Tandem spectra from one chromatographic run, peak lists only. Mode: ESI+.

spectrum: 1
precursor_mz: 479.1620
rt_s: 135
mzs: [96.0423, 98.0605, 109.0337, 126.0483, 126.0576, 138.0553, 139.0585, 144.0640, 144.0738, 168.0672, 169.0725, 186.0735, 204.0865, 277.1286, 378.2010, 433.1669]
intensities: [21, 30, 44, 40, 143, 999, 70, 154, 52, 359, 21, 151, 275, 25, 22, 36]

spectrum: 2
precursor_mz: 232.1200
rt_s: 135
mzs: [79.0523, 79.0605, 82.0674, 82.9784, 85.0275, 96.0815, 98.0970, 99.0436, 99.0504, 113.0850, 116.0974, 116.1080, 124.1058, 128.0094, 129.0804, 130.9263, 137.0422, 139.0024, 139.0546, 140.0399, 144.0853, 144.1126, 147.1100, 157.0900, 169.0197, 172.1165, 172.1292, 173.0831, 173.0916, 173.1366, 174.0948, 176.9832, 183.0419, 187.1296, 205.0726, 215.0957]
intensities: [55, 77, 77, 68, 295, 102, 999, 563, 201, 63, 56, 135, 97, 80, 90, 80, 92, 80, 58, 65, 128, 68, 85, 65, 80, 116, 56, 99, 181, 60, 75, 60, 80, 167, 70, 165]

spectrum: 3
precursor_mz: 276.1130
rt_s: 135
mzs: [84.0902, 85.0236, 85.0311, 87.0445, 96.0421, 96.0479, 97.0293, 98.0947, 98.0989, 111.0336, 112.0404, 114.0537, 114.0946, 115.0407, 123.0809, 128.0754, 144.0995, 145.0959, 158.0471, 159.0267, 159.0468, 159.0643, 176.0488, 176.0562, 179.0513, 189.0962, 197.0396, 212.1140, 216.1017, 218.1193, 221.1096, 233.1077, 240.1239, 240.1402, 258.1319, 259.1414]
intensities: [54, 123, 148, 75, 93, 62, 504, 101, 203, 65, 134, 103, 65, 114, 56, 58, 65, 75, 999, 99, 67, 60, 129, 180, 90, 58, 77, 60, 58, 118, 67, 78, 202, 161, 614, 207]

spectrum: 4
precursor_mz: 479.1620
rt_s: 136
mzs: [126.0559, 138.0550, 139.0588, 144.0630, 144.0743, 168.0650, 186.0760, 186.0835, 204.0873, 417.1741]
intensities: [165, 999, 92, 106, 37, 316, 187, 56, 223, 23]

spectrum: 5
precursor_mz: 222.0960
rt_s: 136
mzs: [68.0489, 91.0521, 91.0575, 93.0570, 102.0518, 103.0516, 103.0588, 105.0686, 106.0744, 117.0626, 120.0811, 121.0867, 122.0891, 134.0961, 134.1018, 140.9658, 143.0914, 146.0974, 147.0975, 148.0732, 150.0934, 160.1098, 161.0780, 161.1237, 162.0156, 162.0974, 162.1284, 164.1052, 174.0926, 176.1084, 181.0773, 184.0825, 204.1470, 205.0166, 205.1465, 206.1046]
intensities: [40, 48, 60, 60, 65, 180, 75, 48, 49, 157, 999, 49, 66, 157, 54, 61, 82, 111, 51, 92, 58, 44, 50, 42, 48, 53, 163, 71, 116, 55, 62, 38, 59, 77, 48, 40]

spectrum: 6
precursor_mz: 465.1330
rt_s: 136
mzs: [124.0402, 157.0493, 164.0806, 171.1407, 185.0394, 196.0861, 206.0856, 214.0744, 223.0549, 230.0076, 244.7990, 259.1074, 266.0911, 273.0894, 273.1019, 289.0935, 304.0724, 319.1022, 320.0996, 331.1024, 332.1085, 333.1307, 348.1218, 349.1054, 349.1193, 351.1641, 378.1143, 395.0428, 403.1502, 403.1661, 404.1545, 419.1534, 420.1572, 447.1461, 447.1814, 448.1247]
intensities: [26, 129, 26, 37, 47, 40, 31, 30, 33, 32, 67, 40, 47, 45, 100, 35, 40, 999, 60, 891, 220, 52, 27, 263, 142, 27, 36, 60, 99, 276, 93, 732, 86, 145, 48, 35]

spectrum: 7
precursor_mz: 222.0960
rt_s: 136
mzs: [93.0734, 94.0620, 94.0666, 103.0494, 106.0740, 107.0625, 107.0843, 111.0837, 113.0878, 119.0772, 120.0799, 121.0332, 121.0446, 121.0872, 121.0961, 124.0758, 129.0718, 130.0664, 131.0700, 132.0972, 134.0982, 135.0914, 137.0830, 146.0977, 147.0683, 147.1012, 148.1207, 151.1038, 159.1037, 162.0924, 162.1398, 176.0687, 176.1112, 177.1315, 186.0639, 204.1340]
intensities: [63, 80, 62, 159, 162, 67, 132, 142, 60, 114, 999, 67, 93, 132, 65, 192, 71, 82, 101, 86, 224, 65, 136, 235, 84, 151, 82, 70, 71, 159, 162, 58, 90, 65, 67, 170]

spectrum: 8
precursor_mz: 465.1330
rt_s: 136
mzs: [130.0528, 136.0759, 138.0904, 139.0571, 157.0388, 157.0496, 158.0518, 222.1360, 232.1535, 240.0987, 257.1129, 266.1270, 267.1323, 278.0306, 301.0900, 303.1033, 303.1378, 319.0990, 319.1144, 320.0992, 327.0206, 330.1712, 331.1030, 332.1027, 335.1067, 349.1119, 350.1174, 403.1608, 404.1469, 404.1682, 419.1397, 419.1560, 420.1518, 430.1758, 447.1481, 448.1425]
intensities: [34, 51, 34, 45, 38, 268, 39, 41, 65, 35, 47, 45, 41, 37, 55, 63, 68, 671, 124, 44, 34, 35, 999, 87, 38, 695, 73, 551, 52, 95, 252, 643, 139, 45, 306, 36]

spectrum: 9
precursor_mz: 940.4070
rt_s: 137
mzs: [173.0983, 200.1158, 239.1122, 377.1985, 391.1720, 391.1968, 485.1497, 530.7067, 534.2422, 535.2337, 535.2524, 549.9359, 584.0707, 586.6703, 630.2843, 642.2641, 642.2995, 643.2654, 701.2845, 701.3031, 719.3063, 737.2969, 737.3273, 738.3246, 755.1894, 781.5513, 801.6988, 810.6129, 847.2280, 887.3743, 902.9685, 922.3947, 923.3514, 923.3936, 924.3804, 940.4026]
intensities: [72, 18, 18, 25, 36, 57, 16, 17, 541, 37, 82, 23, 17, 17, 21, 61, 31, 41, 37, 84, 189, 35, 188, 59, 27, 18, 53, 17, 17, 23, 32, 564, 24, 271, 25, 999]

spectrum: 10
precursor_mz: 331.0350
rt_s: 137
mzs: [84.0434, 85.0302, 86.0941, 86.1014, 109.1084, 112.0406, 116.1026, 117.0663, 121.0670, 129.1028, 129.1110, 130.0901, 132.0204, 154.9998, 166.0863, 166.1014, 167.0670, 173.0278, 188.0907, 197.0463, 199.1565, 201.0880, 202.0827, 202.8891, 208.0385, 215.0441, 215.0533, 229.1363, 241.0823, 242.0427, 245.0277, 270.1337, 271.1812, 304.0590, 313.0419, 313.1276]
intensities: [113, 72, 93, 162, 132, 93, 156, 96, 91, 84, 139, 62, 70, 89, 89, 86, 74, 62, 74, 93, 77, 62, 79, 122, 62, 259, 999, 70, 164, 247, 62, 84, 89, 67, 98, 122]

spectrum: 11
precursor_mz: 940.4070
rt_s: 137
mzs: [116.0721, 235.1127, 236.1284, 277.0065, 391.1893, 445.2024, 464.6998, 481.1281, 498.0828, 498.2226, 514.1956, 534.2398, 535.2383, 535.2656, 546.4161, 567.2023, 612.2484, 612.2758, 631.0217, 642.2629, 647.5623, 701.3049, 702.2987, 702.3236, 719.3239, 720.3220, 737.3101, 737.3419, 833.3604, 834.1335, 856.9497, 908.4908, 922.3692, 922.3973, 923.3923, 940.3984]
intensities: [40, 114, 92, 83, 99, 36, 43, 83, 38, 45, 50, 448, 142, 106, 35, 66, 145, 45, 51, 73, 40, 334, 83, 76, 102, 132, 114, 41, 35, 40, 35, 40, 289, 467, 566, 999]

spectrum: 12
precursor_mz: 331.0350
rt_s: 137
mzs: [84.0864, 86.0970, 86.1031, 96.0871, 123.0607, 126.0631, 128.9773, 131.1189, 146.0886, 153.0484, 158.0581, 159.0789, 174.1553, 182.0933, 182.1296, 185.1621, 186.1367, 186.8414, 188.9584, 197.0484, 197.1322, 200.9706, 201.9420, 215.0539, 216.0765, 224.0497, 241.0643, 241.0740, 250.0243, 255.0740, 256.0728, 268.0792, 272.1133, 289.1277, 313.0508, 313.0616]
intensities: [52, 46, 50, 58, 47, 68, 53, 59, 78, 58, 65, 43, 43, 87, 69, 72, 64, 55, 55, 194, 77, 44, 52, 999, 49, 55, 102, 55, 61, 71, 64, 43, 47, 43, 64, 56]

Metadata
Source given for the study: cover crops
Preparation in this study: Root exudates analyzed by UPLC coupled to Xevo G2-XS Q-TOF mass spectrometer in fast DDA mode.
Sample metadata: material: root exudate
Study: CoverCrop RootExudates LCMS/MS DDA
MassIVE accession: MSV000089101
